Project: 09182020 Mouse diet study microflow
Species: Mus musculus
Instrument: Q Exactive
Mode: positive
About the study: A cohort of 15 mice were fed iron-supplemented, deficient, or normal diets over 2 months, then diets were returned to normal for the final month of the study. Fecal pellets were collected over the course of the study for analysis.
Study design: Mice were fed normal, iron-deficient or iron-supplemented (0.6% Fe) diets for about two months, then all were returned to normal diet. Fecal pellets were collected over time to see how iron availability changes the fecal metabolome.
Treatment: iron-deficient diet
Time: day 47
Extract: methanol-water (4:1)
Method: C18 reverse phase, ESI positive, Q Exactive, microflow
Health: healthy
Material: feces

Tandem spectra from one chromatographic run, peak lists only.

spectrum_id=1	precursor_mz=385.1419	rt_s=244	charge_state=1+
124.0759;13.1
180.1019;100.0
303.1702;32.9

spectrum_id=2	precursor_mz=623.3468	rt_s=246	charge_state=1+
86.0971;9.3
120.0810;4.8
130.0504;2.3
136.0758;2.3
180.1024;8.2
299.1385;33.8
301.1532;5.0
343.1653;10.0
344.1743;7.0
373.1753;16.7
394.2136;5.9
414.4930;2.7
420.4394;3.3
438.2024;4.6
466.2336;100.0
467.2414;16.3
468.2495;4.7
499.2665;11.5
591.3188;58.2

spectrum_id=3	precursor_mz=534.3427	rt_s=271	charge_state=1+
326.2110;4.9
344.2222;24.3
362.2325;100.0
534.3421;16.9

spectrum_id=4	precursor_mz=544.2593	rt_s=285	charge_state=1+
88.9927;5.9
94.9908;5.2
137.0603;6.8
384.1739;8.7
386.1903;8.8
426.1873;16.4
444.1961;33.8
460.1883;12.3
462.2064;100.0
480.2245;7.8
498.2720;6.4

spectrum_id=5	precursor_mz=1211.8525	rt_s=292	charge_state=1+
147.1171;2.6
159.1174;4.7
161.1338;2.3
199.1490;2.6
213.1288;3.7
213.1641;3.4
231.1375;2.9
233.1540;2.0
279.2118;2.8
281.2268;3.1
305.2280;3.5
323.2380;8.8
341.2476;100.0
355.2636;11.6
359.2581;49.5
373.2737;9.6
377.2694;2.1

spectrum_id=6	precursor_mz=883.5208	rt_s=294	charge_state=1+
86.0967;4.3
199.1477;5.9
257.8747;4.0
281.2269;5.5
293.2118;4.8
323.2378;5.1
341.2479;100.0
355.2625;14.9
359.2580;56.6
373.2746;15.1
516.3790;4.7
661.3272;4.9

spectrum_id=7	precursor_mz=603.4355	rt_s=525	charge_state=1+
77.9694;8.5
103.9848;4.8
116.9927;5.2
131.0078;5.7
145.0237;4.2
163.1990;2.3
166.9918;2.0
214.0924;2.4
236.2371;8.9
267.1331;36.1
316.7181;2.3
323.1941;2.6
324.2033;33.1
325.2132;2.3
347.7872;2.3
389.6678;2.1
394.2102;2.6
397.7729;2.2
525.7051;2.4
532.9366;2.6
603.4343;100.0

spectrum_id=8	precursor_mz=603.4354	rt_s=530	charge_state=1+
77.9695;8.3
89.9695;1.1
103.9790;1.0
103.9847;4.7
116.9925;8.3
130.0494;0.8
131.0082;4.0
145.0240;2.0
173.0554;1.5
177.1534;1.0
187.0711;2.1
213.0863;1.4
217.9277;1.2
227.1013;1.4
253.1186;3.7
267.1330;40.9
281.1487;2.2
282.0164;0.9
295.1662;1.3
316.7195;1.7
323.1966;2.5
324.2036;40.8
325.2111;2.8
380.3954;1.0
563.6870;0.9
603.4360;100.0

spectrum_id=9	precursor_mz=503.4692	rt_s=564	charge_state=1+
164.0833;21.3
165.0911;38.1
205.1226;6.0
430.3807;100.0

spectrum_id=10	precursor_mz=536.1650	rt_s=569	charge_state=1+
91.0579;10.5
149.0449;21.3
167.0555;24.5
221.0843;4.3
223.0636;4.9
225.0428;4.4
239.0948;7.6
281.0509;18.6
283.0304;5.9
299.0616;100.0
344.9764;15.4
359.0284;8.5
415.0367;12.1
503.1071;4.3

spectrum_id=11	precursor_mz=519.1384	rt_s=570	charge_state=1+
91.0579;13.8
149.0448;21.2
167.0555;28.2
221.0848;4.4
223.0630;3.9
225.0437;5.3
239.0953;6.5
281.0508;14.0
283.0299;9.4
299.0617;100.0
344.9762;19.6
359.0285;7.5
415.0357;10.5

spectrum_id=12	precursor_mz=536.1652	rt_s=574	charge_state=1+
91.0579;10.6
149.0450;20.9
167.0555;24.6
221.0845;3.7
223.0636;4.6
225.0432;4.2
239.0951;9.0
281.0509;15.8
283.0307;5.1
299.0617;100.0
344.9764;13.4
359.0284;9.3
415.0368;13.5
503.1077;5.6

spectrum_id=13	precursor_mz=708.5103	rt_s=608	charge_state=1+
293.2757;5.6
310.3609;4.4
327.0770;9.0
383.1397;29.5
439.2036;54.4
495.2667;100.0
495.3387;6.1
551.3292;65.8
607.3906;71.5
663.4542;74.5

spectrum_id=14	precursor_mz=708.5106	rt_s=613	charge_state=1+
175.0011;5.2
327.0772;22.3
383.1404;44.9
384.9968;4.9
439.2035;80.1
446.8985;5.3
447.2363;5.8
489.3339;5.0
495.2661;100.0
551.3292;51.7
607.3900;78.2
663.4534;72.6
671.5372;6.4
